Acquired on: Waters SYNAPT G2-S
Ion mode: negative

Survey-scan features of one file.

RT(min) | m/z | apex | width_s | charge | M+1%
6.41 | 276.128 | 6.6e2 | 8 | - | -
6.41 | 349.700 | 3.4e2 | 9 | - | -
6.44 | 431.230 | 2.6e3 | 5 | - | -
6.44 | 161.100 | 2.5e3 | 7 | - | -
6.44 | 512.271 | 2.4e3 | 6 | - | -
6.44 | 367.177 | 7.3e2 | 10 | - | -
6.44 | 163.040 | 6.4e2 | 7 | - | -
6.44 | 225.056 | 6.2e2 | 11 | - | -
6.44 | 310.167 | 6.0e2 | 5 | - | -
6.44 | 461.240 | 5.7e2 | 7 | - | -
6.44 | 241.051 | 5.5e2 | 15 | - | -
6.44 | 431.195 | 3.7e2 | 9 | - | -
6.46 | 283.061 | 4.8e3 | 3 | - | -
6.46 | 212.129 | 4.3e3 | 6 | - | -
6.46 | 329.161 | 4.3e3 | 5 | - | -
6.46 | 267.030 | 4.2e3 | 3 | - | -
6.46 | 460.098 | 3.6e3 | 3 | - | -
6.46 | 473.073 | 3.5e3 | 5 | - | -
6.46 | 268.037 | 2.6e3 | 5 | - | -
6.46 | 515.158 | 2.4e3 | 5 | - | -
6.46 | 297.041 | 2.2e3 | 3 | - | -
6.46 | 437.145 | 9.4e2 | 9 | - | -
6.46 | 388.180 | 9.3e2 | 10 | - | -
6.46 | 362.165 | 7.8e2 | 21 | - | -
6.46 | 239.129 | 7.4e2 | 10 | - | -
6.46 | 181.123 | 7.3e2 | 5 | - | -
6.46 | 515.288 | 4.9e2 | 7 | - | -
6.46 | 239.035 | 4.1e2 | 8 | - | -
6.46 | 602.195 | 3.6e2 | 11 | - | -
6.46 | 367.008 | 3.4e2 | 11 | - | -
6.47 | 427.199 | 4.6e3 | 4 | 1 | 12
6.47 | 389.218 | 2.7e3 | 4 | - | -
6.47 | 691.192 | 2.0e3 | 5 | - | -
6.47 | 370.985 | 1.9e3 | 9 | 1 | 16
6.47 | 428.201 | 1.4e3 | 10 | - | -
6.47 | 267.124 | 1.2e3 | 4 | - | -
6.47 | 258.171 | 7.5e2 | 4 | - | -
6.47 | 299.187 | 6.5e2 | 11 | - | -
6.47 | 386.959 | 5.5e2 | 9 | - | -
6.47 | 214.144 | 5.0e2 | 10 | - | -
